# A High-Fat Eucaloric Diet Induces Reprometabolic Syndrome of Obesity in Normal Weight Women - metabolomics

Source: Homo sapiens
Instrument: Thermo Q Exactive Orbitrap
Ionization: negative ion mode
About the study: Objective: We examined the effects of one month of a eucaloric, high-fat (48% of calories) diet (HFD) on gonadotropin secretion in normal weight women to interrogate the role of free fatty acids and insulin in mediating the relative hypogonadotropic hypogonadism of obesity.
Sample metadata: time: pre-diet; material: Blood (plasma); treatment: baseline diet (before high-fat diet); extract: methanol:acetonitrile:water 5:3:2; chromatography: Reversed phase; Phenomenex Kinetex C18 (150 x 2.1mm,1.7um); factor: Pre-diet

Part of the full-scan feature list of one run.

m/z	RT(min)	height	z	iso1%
240.945	3.94	5.4e4	-	-
233.924	3.94	3.3e4	-	-
113.988	3.94	3.3e4	-	-
224.094	3.94	3.0e4	-	-
176.057	3.95	4.1e4	-	-
148.070	3.95	2.7e4	-	-
218.068	3.95	2.7e4	-	-
88.039	3.95	2.5e4	-	-
164.934	3.96	5.7e4	-	-
292.891	3.96	4.6e4	-	-
171.138	3.96	3.3e4	-	-
118.943	3.96	2.6e4	-	-
196.885	3.96	2.5e5	-	-
116.924	3.96	2.2e5	-	-
234.920	3.96	1.2e5	-	-
162.933	3.96	1.2e5	-	-
116.948	3.96	6.3e4	-	-
175.861	3.96	3.0e4	-	-
160.938	3.97	2.8e5	-	-
132.029	3.97	6.9e4	-	-
90.932	3.97	3.4e4	-	-
243.909	3.97	2.4e5	-	-
149.936	3.97	1.2e5	-	-
101.059	3.97	1.0e5	-	-
98.954	3.97	7.9e4	-	-
310.902	3.97	7.5e4	-	-
147.920	3.97	6.1e4	-	-
123.901	3.97	4.4e4	-	-
102.932	3.97	4.2e4	-	-
162.019	3.97	3.2e4	-	-
211.073	3.98	3.4e4	-	-
173.008	3.98	3.0e4	-	-
163.050	3.98	2.9e4	-	-
125.023	3.98	2.4e4	-	-
114.987	3.99	8.1e4	-	-
131.016	3.99	3.3e4	-	-
146.922	3.99	1.4e5	-	-
316.890	3.99	6.9e4	-	-
188.949	3.99	3.7e4	-	-
197.885	3.99	3.1e4	-	-
192.928	4.00	9.1e4	-	-
108.044	4.00	5.3e4	-	-
77.013	4.00	3.9e4	-	-
164.065	4.00	3.9e4	-	-
109.003	4.00	2.9e4	-	-
164.057	4.00	2.7e4	-	-
275.881	4.02	8.0e4	-	-
159.030	4.02	5.6e4	-	-
158.035	4.02	5.5e4	-	-
207.088	4.02	5.2e4	-	-
117.931	4.02	4.6e4	-	-
131.060	4.02	4.1e4	-	-
196.072	4.02	4.1e4	-	-
215.093	4.02	3.8e4	-	-
218.068	4.02	3.6e4	-	-
255.100	4.02	3.2e4	-	-
186.067	4.02	2.9e4	-	-
125.928	4.02	2.7e4	-	-
135.894	4.03	3.6e5	-	-
132.899	4.03	1.7e5	-	-
137.891	4.03	1.1e5	-	-
148.918	4.03	5.7e4	-	-
215.846	4.03	3.4e4	-	-
194.923	4.03	3.2e4	-	-
300.900	4.03	2.5e4	-	-
116.936	4.03	3.3e4	-	-
314.785	4.04	4.7e4	-	-
90.026	4.04	4.5e4	-	-
115.006	4.04	3.8e4	-	-
117.923	4.04	2.6e4	-	-
171.946	4.04	2.5e4	-	-
316.779	4.05	3.5e5	1	29
340.796	4.05	2.2e5	1	18
218.852	4.05	1.9e5	-	-
334.798	4.05	1.2e5	-	-
339.796	4.05	1.0e5	-	-
336.796	4.05	9.2e4	-	-
201.858	4.05	5.4e4	-	-
276.820	4.05	4.1e4	-	-
297.828	4.05	3.9e4	-	-
293.837	4.05	3.6e4	-	-
127.039	4.05	3.5e4	-	-
372.809	4.05	3.4e4	-	-
394.756	4.05	2.9e4	-	-
288.899	4.05	3.1e4	-	-
112.050	4.06	1.1e5	-	-
154.974	4.06	9.0e4	-	-
167.056	4.06	7.2e4	-	-
274.884	4.06	6.3e4	-	-
232.084	4.06	5.7e4	-	-
156.998	4.06	5.3e4	-	-
165.041	4.06	4.9e4	-	-
122.024	4.06	4.4e4	-	-
123.038	4.06	4.3e4	-	-
162.030	4.06	4.3e4	-	-
177.041	4.06	4.1e4	-	-
142.061	4.06	3.6e4	-	-
165.934	4.06	3.6e4	-	-
178.073	4.06	3.3e4	-	-
241.084	4.06	2.3e4	-	-
214.859	4.06	3.0e5	-	-
200.858	4.06	2.5e5	-	-
116.923	4.06	2.0e5	-	-
292.837	4.06	2.0e5	-	-
174.946	4.06	2.0e5	-	-
338.795	4.06	1.7e5	-	-
94.028	4.06	1.2e5	-	-
199.850	4.06	8.2e4	-	-
196.894	4.06	8.0e4	-	-
234.820	4.06	6.7e4	-	-
147.030	4.06	6.5e4	-	-
114.935	4.06	6.4e4	-	-
117.066	4.06	6.2e4	-	-
172.051	4.06	6.1e4	-	-
299.776	4.06	5.5e4	-	-
199.919	4.06	5.3e4	-	-
242.911	4.06	5.2e4	-	-
278.836	4.06	4.2e4	-	-
220.084	4.06	4.0e4	-	-
150.889	4.06	4.0e4	-	-
102.932	4.06	3.9e4	-	-
96.044	4.06	3.9e4	-	-
215.859	4.06	3.6e4	-	-
256.927	4.06	3.5e4	-	-
213.078	4.06	3.5e4	-	-
165.066	4.06	3.4e4	-	-
259.819	4.06	3.3e4	-	-
140.939	4.06	3.1e4	-	-
165.018	4.06	3.0e4	-	-
337.797	4.07	1.5e5	-	-
78.958	4.07	8.5e4	-	-
160.917	4.07	3.2e4	-	-
179.093	4.07	2.9e4	-	-
140.045	4.08	2.1e5	-	-
169.061	4.08	6.5e4	-	-
98.035	4.09	1.4e5	-	-
154.061	4.09	1.3e5	-	-
117.020	4.09	7.2e4	-	-
149.035	4.09	6.1e4	-	-
139.061	4.09	4.9e4	-	-
199.062	4.09	4.8e4	-	-
181.072	4.09	4.7e4	-	-
124.039	4.09	4.4e4	-	-
167.045	4.09	3.5e4	-	-
123.030	4.09	3.2e4	-	-
108.038	4.09	3.1e4	-	-
230.909	4.09	1.2e5	-	-
206.961	4.09	4.4e4	-	-
133.922	4.09	4.0e4	-	-
148.949	4.09	3.7e4	-	-
286.998	4.09	3.5e4	-	-
209.068	4.09	3.3e4	-	-
276.879	4.09	3.3e4	-	-
112.998	4.09	3.3e4	-	-
195.088	4.09	3.1e4	-	-
125.928	4.09	3.0e4	-	-
258.941	4.09	2.4e4	-	-
262.881	4.10	3.6e4	-	-
133.013	4.10	2.4e4	-	-
96.976	4.10	8.0e4	-	-
262.819	4.10	3.3e4	-	-
202.025	4.10	3.3e4	-	-
108.027	4.10	3.1e4	-	-
143.915	4.10	2.9e4	-	-
174.991	4.11	1.9e5	-	-
210.958	4.11	1.7e5	-	-
223.976	4.11	9.3e4	-	-
84.019	4.11	7.1e4	-	-
85.039	4.11	4.2e4	-	-
198.918	4.11	3.3e4	-	-
271.941	4.11	3.0e4	-	-
189.041	4.11	2.8e4	-	-
238.989	4.11	2.7e4	-	-
242.930	4.12	5.3e4	-	-
240.933	4.12	2.3e5	-	-
244.924	4.12	9.7e4	-	-
224.974	4.12	9.1e4	-	-
254.949	4.12	7.9e4	-	-
241.933	4.12	4.2e4	-	-
156.962	4.12	3.3e4	-	-
202.903	4.12	2.6e4	-	-
130.982	4.13	2.3e5	1	13
159.978	4.13	1.6e5	-	-
236.992	4.13	1.5e5	-	-
285.990	4.13	1.1e5	-	-
162.954	4.13	6.9e4	-	-
217.073	4.13	6.0e4	-	-
194.056	4.13	5.3e4	-	-
184.903	4.13	5.1e4	-	-
204.904	4.13	4.7e4	-	-
182.961	4.13	3.6e4	-	-
208.072	4.13	3.2e4	-	-
300.900	4.13	2.7e4	-	-
198.905	4.13	2.5e4	-	-
322.942	4.13	2.2e4	-	-
210.950	4.13	2.2e4	-	-
196.910	4.13	2.0e4	-	-
209.961	4.13	1.4e5	-	-
144.998	4.13	1.3e5	-	-
188.009	4.13	8.1e4	-	-
194.981	4.13	6.7e4	-	-
156.908	4.13	3.2e4	-	-
117.931	4.13	2.9e4	-	-
253.987	4.13	2.1e4	-	-
88.987	4.14	2.0e5	-	-
96.976	4.14	7.9e4	-	-
234.885	4.14	2.1e4	-	-
99.007	4.15	2.5e4	-	-
117.003	4.16	3.3e4	-	-
180.965	4.16	1.3e5	-	-
258.943	4.16	3.3e4	-	-
203.990	4.16	3.1e4	-	-
102.987	4.17	2.4e4	-	-
96.976	4.18	8.6e4	-	-
195.088	4.18	2.4e4	-	-
187.097	4.18	2.1e4	-	-
116.914	4.18	2.3e4	-	-
152.970	4.19	4.9e4	-	-
196.905	4.20	4.1e4	-	-
134.959	4.20	6.7e4	-	-
189.974	4.20	4.9e4	-	-
372.809	4.20	1.9e4	-	-
121.003	4.21	2.6e4	-	-
131.045	4.21	2.8e4	-	-
242.873	4.22	1.4e5	-	-
172.885	4.22	5.1e4	-	-
256.866	4.22	3.6e4	-	-
192.964	4.22	2.8e4	-	-
214.896	4.22	2.5e4	-	-
258.906	4.22	2.1e4	-	-
270.926	4.22	2.0e4	-	-
110.071	4.22	1.9e4	-	-
207.052	4.22	1.9e4	-	-
164.895	4.23	3.7e5	-	-
161.893	4.23	3.5e5	-	-
158.892	4.23	3.5e5	-	-
240.871	4.23	3.4e5	-	-
160.976	4.23	2.8e5	-	-
238.870	4.23	2.5e5	-	-
237.871	4.23	2.3e5	-	-
234.872	4.23	2.1e5	-	-
217.003	4.23	1.9e5	-	-
224.938	4.23	1.8e5	-	-
236.870	4.23	1.4e5	-	-
239.871	4.23	1.3e5	-	-
118.965	4.23	1.3e5	-	-
96.976	4.23	9.9e4	-	-
238.954	4.23	8.1e4	-	-
246.886	4.23	7.1e4	-	-
132.980	4.23	6.4e4	-	-
150.937	4.23	5.6e4	-	-
200.880	4.23	5.4e4	-	-
260.902	4.23	5.0e4	-	-
178.932	4.23	4.8e4	-	-
190.888	4.23	3.6e4	-	-
140.034	4.23	2.9e4	-	-
212.937	4.23	2.7e4	-	-
172.996	4.23	2.4e4	-	-
140.939	4.23	2.3e4	-	-
178.942	4.23	2.3e4	-	-
218.068	4.23	2.3e4	-	-
126.038	4.23	2.2e4	-	-
269.983	4.23	1.9e4	-	-
92.013	4.23	1.7e4	-	-
256.910	4.23	6.0e4	-	-
260.942	4.23	2.6e4	-	-
153.041	4.23	2.1e4	-	-
196.910	4.23	2.1e4	-	-
302.952	4.23	1.8e4	-	-
168.948	4.25	3.5e4	-	-
196.943	4.26	6.8e4	-	-
300.900	4.26	2.2e4	-	-
198.905	4.26	1.7e4	-	-
100.998	4.28	1.2e5	-	-
116.936	4.28	1.4e4	-	-
125.071	4.29	1.9e4	-	-
116.940	4.29	1.8e4	-	-
278.836	4.29	1.5e4	-	-
116.914	4.30	1.7e4	-	-
165.066	4.30	1.4e4	-	-
137.023	4.30	1.3e4	-	-
269.983	4.31	1.8e4	-	-
195.052	4.32	1.6e4	-	-
130.928	4.32	1.3e4	-	-
189.041	4.32	1.2e4	-	-
190.928	4.32	2.3e4	-	-
256.846	4.32	2.0e4	-	-
139.943	4.32	1.7e4	-	-
96.027	4.32	1.6e4	-	-
176.894	4.32	1.4e4	-	-
158.056	4.32	1.3e4	-	-
206.068	4.32	1.3e4	-	-
96.976	4.33	7.6e4	-	-
115.943	4.33	1.4e4	-	-
176.959	4.33	1.3e4	-	-
197.067	4.35	1.7e4	-	-
100.998	4.35	9.8e4	-	-
187.097	4.35	1.5e4	-	-
185.056	4.36	1.7e4	-	-
292.946	4.36	1.5e4	-	-
93.044	4.36	1.3e4	-	-
200.952	4.36	1.3e4	-	-
172.965	4.36	1.1e4	-	-
198.905	4.37	1.8e4	-	-
90.932	4.37	1.4e4	-	-
188.057	4.37	1.2e4	-	-
258.868	4.38	1.6e4	-	-
253.866	4.39	2.5e4	-	-
90.026	4.39	1.6e4	-	-
104.017	4.39	1.4e4	-	-
242.943	4.39	1.4e4	-	-
212.937	4.39	1.3e4	-	-
288.899	4.39	1.2e4	-	-
146.045	4.40	1.3e4	-	-
141.988	4.40	1.3e4	-	-
256.959	4.40	1.2e4	-	-
311.902	4.40	9.5e3	-	-
252.865	4.41	1.5e4	-	-
93.044	4.41	1.2e4	-	-
208.072	4.41	9.7e3	-	-
135.038	4.44	9.5e3	-	-
149.054	4.44	9.5e3	-	-
100.998	4.44	1.3e5	-	-
254.865	4.44	3.0e4	-	-
250.867	4.44	1.9e4	-	-
214.948	4.44	1.4e4	-	-
90.026	4.44	1.2e4	-	-
113.925	4.44	1.1e4	-	-
155.070	4.44	1.1e4	-	-
139.061	4.44	1.1e4	-	-
155.056	4.44	1.0e4	-	-
118.003	4.44	1.0e4	-	-
266.862	4.45	1.5e4	-	-
66.016	4.45	1.0e4	-	-
83.026	4.46	1.6e4	-	-
151.025	4.46	1.2e4	-	-
164.956	4.46	1.2e4	-	-
145.086	4.46	1.0e4	-	-
176.949	4.46	1.0e4	-	-
157.005	4.46	9.7e3	-	-
270.926	4.47	1.1e4	-	-
137.071	4.47	1.0e4	-	-
141.055	4.47	9.6e3	-	-
83.026	4.50	1.4e4	-	-
77.968	4.51	1.0e4	-	-
173.104	4.52	1.1e4	-	-
199.919	4.52	1.0e4	-	-
270.860	4.53	1.7e4	-	-
115.943	4.53	9.5e3	-	-
272.861	4.53	2.5e4	-	-
158.056	4.53	1.4e4	-	-
190.062	4.53	1.2e4	-	-
165.030	4.53	1.1e4	-	-
99.990	4.54	1.7e4	-	-
158.045	4.55	9.5e3	-	-
131.035	4.56	2.4e4	-	-
269.861	4.56	1.6e4	-	-
125.071	4.56	1.4e4	-	-
183.934	4.56	1.2e4	-	-
185.056	4.56	1.2e4	-	-
124.003	4.56	1.2e4	-	-
139.943	4.56	1.2e4	-	-
147.040	4.56	1.2e4	-	-
151.014	4.56	1.1e4	-	-
151.025	4.56	1.1e4	-	-
200.880	4.56	1.1e4	-	-
169.025	4.56	1.1e4	-	-
150.946	4.56	1.0e4	-	-
212.937	4.56	1.0e4	-	-
184.036	4.56	1.0e4	-	-
90.932	4.56	1.0e4	-	-
137.966	4.56	9.9e3	-	-
200.067	4.56	9.7e3	-	-
172.965	4.57	1.4e4	-	-
127.075	4.57	1.2e4	-	-
88.039	4.57	1.0e4	-	-
155.009	4.57	9.5e3	-	-
172.949	4.58	1.1e4	-	-
112.026	4.58	1.0e4	-	-
115.002	4.58	1.8e4	-	-
197.067	4.58	1.1e4	-	-
85.011	4.58	1.0e4	-	-
128.009	4.59	9.9e3	-	-
160.024	4.61	9.7e3	-	-
199.919	4.63	9.5e3	-	-
134.071	4.63	1.5e4	-	-
122.032	4.63	1.3e4	-	-
136.039	4.63	1.3e4	-	-
172.964	4.63	1.2e4	-	-
147.920	4.63	1.2e4	-	-
117.931	4.63	1.1e4	-	-
256.846	4.63	1.1e4	-	-
171.019	4.63	1.1e4	-	-
125.023	4.63	1.0e4	-	-
311.902	4.63	1.0e4	-	-
189.974	4.63	1.0e4	-	-
150.001	4.63	1.0e4	-	-
90.026	4.63	9.8e3	-	-
137.966	4.63	9.5e3	-	-
129.018	4.64	1.0e4	-	-
